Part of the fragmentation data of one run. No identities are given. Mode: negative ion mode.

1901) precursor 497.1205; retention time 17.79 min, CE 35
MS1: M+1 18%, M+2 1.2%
Major [above 50% of base peak]: 154.9123 | Minor [below 10%]: 419.1160, 436.8170, 450.9465, 453.7217, 461.1689

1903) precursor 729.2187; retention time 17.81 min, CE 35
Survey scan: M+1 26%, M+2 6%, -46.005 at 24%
Major [above 50% of base peak]: 385.2188, 386.1993 | Moderate [10-50%]: 424.7721, 446.0941, 668.9484, 709.5665 | Minor [below 10%]: 325.3845, 506.9849, 708.4129

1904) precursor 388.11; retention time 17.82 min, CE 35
Major [above 50% of base peak]: 341.8653 | Moderate [10-50%]: 161.0221, 161.9497, 281.7971 | Minor [below 10%]: 178.8787, 252.0990

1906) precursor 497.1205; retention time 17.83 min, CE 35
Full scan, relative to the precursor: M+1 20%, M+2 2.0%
Major [above 50% of base peak]: 154.9594 | Minor [below 10%]: 298.9291, 411.2970, 429.5180, 433.2934, 436.7331, 450.9372, 453.0919, 461.3087

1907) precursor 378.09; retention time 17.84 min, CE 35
Major [above 50% of base peak]: 160.9847 | Moderate [10-50%]: 161.9686, 178.9723, 179.9350, 263.9209 | Minor [below 10%]: 118.9981, 143.0029, 156.0774, 262.8072, 340.9244, 342.0930

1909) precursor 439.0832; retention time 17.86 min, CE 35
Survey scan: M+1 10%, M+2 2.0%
Major [above 50% of base peak]: 160.9642, 379.0838, 421.4279 | Moderate [10-50%]: 142.9944, 179.0341, 259.1413, 272.9573, 277.0908, 332.9916, 365.1928, 382.7897, 393.1324, 395.3571, 403.0833, 408.7883 | Minor [below 10%]: 224.8714, 284.9527, 319.2831, 340.9203, 349.1316, 367.0685, 401.0622

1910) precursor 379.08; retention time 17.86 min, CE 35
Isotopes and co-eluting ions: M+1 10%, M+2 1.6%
Major [above 50% of base peak]: 160.9266 | Moderate [10-50%]: 162.0501, 178.9650 | Minor [below 10%]: 113.0036, 142.9412, 163.0883, 179.9969, 281.1207, 341.0114

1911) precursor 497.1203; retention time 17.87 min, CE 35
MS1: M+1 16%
Major [above 50% of base peak]: 154.9843 | Moderate [10-50%]: 436.7813 | Minor [below 10%]: 214.8980, 317.0641, 334.8597, 376.9883, 390.3102, 405.3120, 461.0591

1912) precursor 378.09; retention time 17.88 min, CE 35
Major [above 50% of base peak]: 160.9638 | Moderate [10-50%]: 162.0719, 179.0234, 180.0367 | Minor [below 10%]: 143.0859, 262.7315, 263.8456, 341.0558, 341.8864

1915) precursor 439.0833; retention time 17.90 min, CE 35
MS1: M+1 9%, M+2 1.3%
Major [above 50% of base peak]: 160.9686, 379.0198, 421.1414 | Moderate [10-50%]: 179.0179, 277.0418, 315.0715, 319.1320, 361.1273, 393.0646, 395.0947 | Minor [below 10%]: 143.0268, 283.0333, 341.3264, 359.0974, 377.1746, 390.8972

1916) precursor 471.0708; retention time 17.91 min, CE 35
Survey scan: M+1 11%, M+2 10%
Major [above 50% of base peak]: 425.0056 | Moderate [10-50%]: 364.8459, 387.0810 | Minor [below 10%]: 245.0807, 263.0182, 304.9678, 453.1057

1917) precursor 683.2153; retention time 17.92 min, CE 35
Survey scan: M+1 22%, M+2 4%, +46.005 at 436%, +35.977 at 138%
Major [above 50% of base peak]: 340.9042, 342.0434, 553.1385, 675.8855 | Moderate [10-50%]: 525.2590

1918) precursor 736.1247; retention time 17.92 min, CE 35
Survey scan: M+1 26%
Major [above 50% of base peak]: 676.2658 | Moderate [10-50%]: 394.0635, 454.0464, 616.0951 | Minor [below 10%]: 334.0945, 376.0959

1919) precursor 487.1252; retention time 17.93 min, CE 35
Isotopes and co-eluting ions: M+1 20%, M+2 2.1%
Major [above 50% of base peak]: 441.1374 | Moderate [10-50%]: 144.9206, 397.1379, 440.1013, 442.1282, 443.0182, 469.0751 | Minor [below 10%]: 340.9736, 385.3912, 394.0771, 395.1370, 444.0544

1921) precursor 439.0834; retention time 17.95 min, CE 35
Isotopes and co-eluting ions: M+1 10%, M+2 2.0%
Major [above 50% of base peak]: 160.9410, 379.0644, 421.0919 | Moderate [10-50%]: 178.9181, 257.0345, 319.0956, 334.1218, 393.1274, 395.2121 | Minor [below 10%]: 224.8667, 240.9044, 259.2408, 262.7270, 273.1712, 277.1705, 293.2176, 333.2228, 341.1834, 361.0976, 376.0862, 377.2448, 392.2201

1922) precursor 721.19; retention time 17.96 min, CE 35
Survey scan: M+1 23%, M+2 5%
Major [above 50% of base peak]: 641.6952, 660.2112 | Moderate [10-50%]: 463.2515

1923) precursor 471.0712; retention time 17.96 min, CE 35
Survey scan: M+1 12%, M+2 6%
Major [above 50% of base peak]: 425.0149 | Moderate [10-50%]: 244.8093, 364.7700, 387.1003 | Minor [below 10%]: 160.9979, 262.8862, 305.1230, 346.8885

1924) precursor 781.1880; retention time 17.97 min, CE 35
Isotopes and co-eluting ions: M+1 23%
Major [above 50% of base peak]: 707.1426 | Moderate [10-50%]: 425.1206, 462.7622, 499.1826, 564.8137, 625.0626

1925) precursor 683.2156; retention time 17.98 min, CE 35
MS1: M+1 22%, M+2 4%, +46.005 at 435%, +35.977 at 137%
Major [above 50% of base peak]: 340.7992, 341.9630, 586.2519, 623.7661 | Moderate [10-50%]: 502.5630, 591.9283

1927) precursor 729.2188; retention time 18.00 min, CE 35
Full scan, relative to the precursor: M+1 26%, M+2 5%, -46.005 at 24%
Major [above 50% of base peak]: 385.3100, 668.9045, 699.6485, 709.3945 | Moderate [10-50%]: 365.4205, 387.0483, 448.2479, 456.1412, 550.3242, 632.5339, 670.3478, 683.9601

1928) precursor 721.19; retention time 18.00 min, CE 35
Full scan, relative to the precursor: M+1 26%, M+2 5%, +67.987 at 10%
Major [above 50% of base peak]: 378.2534, 498.2355, 658.8464, 681.8472 | Moderate [10-50%]: 376.9007, 379.3170, 601.1367, 628.1392

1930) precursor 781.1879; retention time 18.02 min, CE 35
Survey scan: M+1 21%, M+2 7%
Major [above 50% of base peak]: 707.5184 | Moderate [10-50%]: 439.1940 | Minor [below 10%]: 385.0751

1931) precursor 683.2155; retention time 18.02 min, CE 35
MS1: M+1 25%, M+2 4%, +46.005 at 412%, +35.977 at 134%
Major [above 50% of base peak]: 341.1694 | Moderate [10-50%]: 342.3437, 379.0527, 623.7419

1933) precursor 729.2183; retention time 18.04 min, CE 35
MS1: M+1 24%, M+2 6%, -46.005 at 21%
Major [above 50% of base peak]: 387.4180, 558.4194, 670.2562 | Moderate [10-50%]: 245.1726, 385.0909, 386.4677, 448.2133

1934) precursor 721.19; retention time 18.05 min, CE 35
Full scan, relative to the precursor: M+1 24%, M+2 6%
Major [above 50% of base peak]: 379.0284, 682.7112 | Moderate [10-50%]: 439.1873, 601.3587, 657.4982

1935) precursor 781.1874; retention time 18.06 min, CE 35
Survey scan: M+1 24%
Major [above 50% of base peak]: 707.3607 | Moderate [10-50%]: 735.0059 | Minor [below 10%]: 720.4869

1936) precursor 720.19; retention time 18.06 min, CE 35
Major [above 50% of base peak]: 673.9525 | Moderate [10-50%]: 245.9742, 407.8952, 627.6879 | Minor [below 10%]: 463.2955

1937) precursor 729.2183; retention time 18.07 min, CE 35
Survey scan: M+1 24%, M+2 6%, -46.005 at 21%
Major [above 50% of base peak]: 450.6926, 633.5652 | Moderate [10-50%]: 389.2234, 448.0733, 712.2506

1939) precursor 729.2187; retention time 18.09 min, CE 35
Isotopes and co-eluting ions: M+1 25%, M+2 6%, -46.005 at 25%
Major [above 50% of base peak]: 632.4109, 671.6224 | Moderate [10-50%]: 387.0816, 447.1450, 709.5099

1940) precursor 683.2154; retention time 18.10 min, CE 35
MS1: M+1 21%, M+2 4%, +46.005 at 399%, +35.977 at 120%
Major [above 50% of base peak]: 341.1962 | Moderate [10-50%]: 262.9545, 279.0859, 323.0237, 604.8026, 622.8887 | Minor [below 10%]: 622.0986

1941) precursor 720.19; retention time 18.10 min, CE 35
Major [above 50% of base peak]: 676.4534 | Moderate [10-50%]: 621.8735

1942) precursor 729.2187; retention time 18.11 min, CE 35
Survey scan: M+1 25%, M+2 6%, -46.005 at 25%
Major [above 50% of base peak]: 386.6667, 564.3611 | Moderate [10-50%]: 387.4603, 455.4420

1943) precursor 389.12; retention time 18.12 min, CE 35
Major [above 50% of base peak]: 161.0193, 343.0826 | Moderate [10-50%]: 162.0833, 163.0432, 340.9018, 342.3054 | Minor [below 10%]: 133.1423, 178.9468, 181.0537, 229.0364, 262.1379, 262.8567, 264.2862, 270.9659, 280.2639, 280.8824, 282.8453, 298.1539, 323.1246, 324.9827

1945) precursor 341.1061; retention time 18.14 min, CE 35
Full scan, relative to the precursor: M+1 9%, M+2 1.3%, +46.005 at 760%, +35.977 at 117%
Major [above 50% of base peak]: 160.9427 | Moderate [10-50%]: 178.9799 | Minor [below 10%]: 130.9479, 142.9093, 243.0147, 262.9030, 267.1494, 293.0950, 295.1841

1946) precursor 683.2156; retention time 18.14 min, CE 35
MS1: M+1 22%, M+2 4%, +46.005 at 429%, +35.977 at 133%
Major [above 50% of base peak]: 340.3807, 341.2601 | Moderate [10-50%]: 502.7388, 604.7407, 622.5078

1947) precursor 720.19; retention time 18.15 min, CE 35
Major [above 50% of base peak]: 377.1891

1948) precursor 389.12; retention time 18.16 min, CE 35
Major [above 50% of base peak]: 343.1140 | Moderate [10-50%]: 161.0247, 162.9760, 340.9293 | Minor [below 10%]: 162.0621, 178.9117, 180.0419, 181.0179, 218.1481, 290.7806

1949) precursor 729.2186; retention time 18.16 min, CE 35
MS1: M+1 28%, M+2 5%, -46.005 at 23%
Major [above 50% of base peak]: 632.6377, 637.2594, 670.1066 | Moderate [10-50%]: 487.4799

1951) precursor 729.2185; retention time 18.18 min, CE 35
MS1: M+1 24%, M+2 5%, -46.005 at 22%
Major [above 50% of base peak]: 385.1215, 386.2123 | Moderate [10-50%]: 387.3330, 669.2693, 680.8616

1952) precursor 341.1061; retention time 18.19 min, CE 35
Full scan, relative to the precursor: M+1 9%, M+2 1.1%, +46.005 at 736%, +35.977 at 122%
Major [above 50% of base peak]: 161.1195

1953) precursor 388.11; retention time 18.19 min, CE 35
Major [above 50% of base peak]: 161.0008, 342.0289 | Moderate [10-50%]: 161.9686, 180.0429, 340.9878 | Minor [below 10%]: 178.9435, 194.9945, 270.8168, 373.2812

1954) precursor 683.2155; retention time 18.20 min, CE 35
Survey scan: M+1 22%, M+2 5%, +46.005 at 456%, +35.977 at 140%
Major [above 50% of base peak]: 340.9692 | Moderate [10-50%]: 503.0535, 622.9109 | Minor [below 10%]: 340.0126, 599.5289, 646.9182

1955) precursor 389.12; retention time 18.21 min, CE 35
Major [above 50% of base peak]: 160.9305, 343.1491 | Moderate [10-50%]: 161.9853, 163.0394, 341.0174 | Minor [below 10%]: 142.9435, 178.9744, 180.9389, 259.1118, 264.8551, 283.0633, 321.1406, 325.1769, 328.7966, 331.2320

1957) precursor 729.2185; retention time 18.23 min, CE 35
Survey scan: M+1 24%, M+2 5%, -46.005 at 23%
Major [above 50% of base peak]: 386.2540 | Moderate [10-50%]: 325.3362, 325.9987, 446.1693, 609.2937, 667.4126, 668.4052, 669.4230 | Minor [below 10%]: 619.6234, 664.7208, 682.6526, 708.5057

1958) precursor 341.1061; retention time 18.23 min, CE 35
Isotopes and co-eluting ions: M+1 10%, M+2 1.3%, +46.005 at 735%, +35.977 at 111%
Major [above 50% of base peak]: 161.0102 | Moderate [10-50%]: 178.8435 | Minor [below 10%]: 143.0272, 174.8186, 250.9769, 253.2082, 262.9878, 295.2073

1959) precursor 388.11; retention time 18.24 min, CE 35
Major [above 50% of base peak]: 160.9955, 342.0845 | Moderate [10-50%]: 161.9838, 178.8167, 179.8870, 341.0222 | Minor [below 10%]: 243.8582, 256.1035, 281.2924, 324.0175, 327.1638, 344.1944

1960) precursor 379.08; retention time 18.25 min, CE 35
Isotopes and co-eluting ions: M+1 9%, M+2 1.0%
Major [above 50% of base peak]: 160.9445 | Moderate [10-50%]: 161.9983, 178.9165 | Minor [below 10%]: 113.0206, 143.0078, 179.9722, 181.1406, 263.0643, 323.0765, 341.0421, 342.1653

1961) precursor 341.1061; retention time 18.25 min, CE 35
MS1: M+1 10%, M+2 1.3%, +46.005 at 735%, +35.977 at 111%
Major [above 50% of base peak]: 160.9359 | Moderate [10-50%]: 162.1050, 171.8711, 179.1184, 253.8511, 295.3527, 298.0122 | Minor [below 10%]: 209.8749, 303.8878

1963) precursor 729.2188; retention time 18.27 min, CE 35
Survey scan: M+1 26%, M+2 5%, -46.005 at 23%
Major [above 50% of base peak]: 385.1500 | Moderate [10-50%]: 325.1381, 386.2661, 609.0067, 709.2722 | Minor [below 10%]: 285.2563, 307.1308, 573.2380, 669.2797

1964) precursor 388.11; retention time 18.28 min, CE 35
Major [above 50% of base peak]: 160.9486, 341.9761 | Moderate [10-50%]: 161.9588, 178.9469, 180.0401, 281.7814, 343.9397 | Minor [below 10%]: 324.2159, 326.2104, 327.1609, 340.9757

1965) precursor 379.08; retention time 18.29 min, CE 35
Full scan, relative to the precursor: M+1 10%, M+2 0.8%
Major [above 50% of base peak]: 160.9599 | Moderate [10-50%]: 162.0501, 178.9612 | Minor [below 10%]: 112.9532, 142.8918, 163.0177, 180.0184, 262.8577, 340.9984

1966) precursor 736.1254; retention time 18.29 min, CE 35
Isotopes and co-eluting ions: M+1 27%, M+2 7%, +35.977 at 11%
Major [above 50% of base peak]: 676.1736 | Moderate [10-50%]: 334.0871, 394.0452, 454.1066, 616.1419 | Minor [below 10%]: 376.1417

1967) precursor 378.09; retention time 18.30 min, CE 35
Major [above 50% of base peak]: 160.9684 | Moderate [10-50%]: 161.9823, 178.8947, 179.9928 | Minor [below 10%]: 118.9097, 142.9869, 144.1243, 232.0284, 263.7920, 280.9865, 282.0696, 340.9084

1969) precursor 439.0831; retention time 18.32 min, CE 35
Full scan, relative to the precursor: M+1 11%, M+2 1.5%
Major [above 50% of base peak]: 161.0151, 379.1156, 393.0175, 421.2476 | Moderate [10-50%]: 179.0889, 276.7930, 330.8296, 395.0136, 419.9293 | Minor [below 10%]: 259.3083, 262.1734, 273.0191, 319.3419, 403.2135, 422.2924

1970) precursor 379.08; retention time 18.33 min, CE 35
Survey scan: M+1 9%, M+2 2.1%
Major [above 50% of base peak]: 161.0135, 178.9861 | Moderate [10-50%]: 161.8851, 262.8470 | Minor [below 10%]: 112.9084, 143.0055, 162.8596, 179.9308, 180.9570, 280.8943, 340.8400

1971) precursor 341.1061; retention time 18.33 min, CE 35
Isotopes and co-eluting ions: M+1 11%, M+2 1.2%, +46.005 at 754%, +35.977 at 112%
Major [above 50% of base peak]: 161.0060, 162.0420, 179.1555 | Moderate [10-50%]: 244.1548, 253.9725, 296.1194, 298.0804, 305.9381 | Minor [below 10%]: 164.8042, 209.7590, 216.1424, 224.0191, 264.7814, 282.7729

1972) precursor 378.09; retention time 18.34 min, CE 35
Major [above 50% of base peak]: 160.9544 | Moderate [10-50%]: 162.0531, 179.0244, 180.1554, 341.0482 | Minor [below 10%]: 112.9076, 115.9500, 125.0805, 142.9207, 262.9145, 280.7306, 282.0179, 320.3125, 323.9555

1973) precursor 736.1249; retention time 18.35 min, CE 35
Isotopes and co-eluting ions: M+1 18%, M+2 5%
Major [above 50% of base peak]: 676.1192 | Moderate [10-50%]: 394.0527, 454.1719, 616.2616 | Minor [below 10%]: 334.1357, 376.0180, 658.2930

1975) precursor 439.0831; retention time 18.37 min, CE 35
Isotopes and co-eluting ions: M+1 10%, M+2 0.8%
Major [above 50% of base peak]: 160.9517, 378.9303, 393.0859 | Moderate [10-50%]: 132.8519, 142.9599, 179.0043, 258.9368, 319.1909, 331.2570, 332.7815, 395.0019, 403.0543, 421.0650 | Minor [below 10%]: 274.1107, 276.8625, 350.8122, 391.1137

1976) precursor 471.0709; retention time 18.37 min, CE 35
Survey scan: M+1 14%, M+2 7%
Major [above 50% of base peak]: 424.8703 | Moderate [10-50%]: 364.8719, 387.0418 | Minor [below 10%]: 244.9027, 262.9789, 305.0672, 346.2860, 347.0033

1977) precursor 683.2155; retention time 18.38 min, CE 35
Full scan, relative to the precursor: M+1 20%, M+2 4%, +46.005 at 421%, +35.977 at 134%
Major [above 50% of base peak]: 340.9815, 342.1708, 624.3192 | Moderate [10-50%]: 504.1343

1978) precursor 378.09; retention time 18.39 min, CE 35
Major [above 50% of base peak]: 161.0416 | Moderate [10-50%]: 161.9921, 179.0087, 180.0284, 341.0164 | Minor [below 10%]: 143.0257, 263.2186, 280.7881, 282.1172, 329.0994, 341.9662

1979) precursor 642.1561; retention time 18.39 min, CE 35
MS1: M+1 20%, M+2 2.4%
Major [above 50% of base peak]: 300.1333 | Minor [below 10%]: 558.1180, 596.1502

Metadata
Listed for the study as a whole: food metagenome, blank sample
MS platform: LTQ-FT (Thermo Fisher Scientific)
Run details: organism: food metagenome; food: Liquid milk
Project: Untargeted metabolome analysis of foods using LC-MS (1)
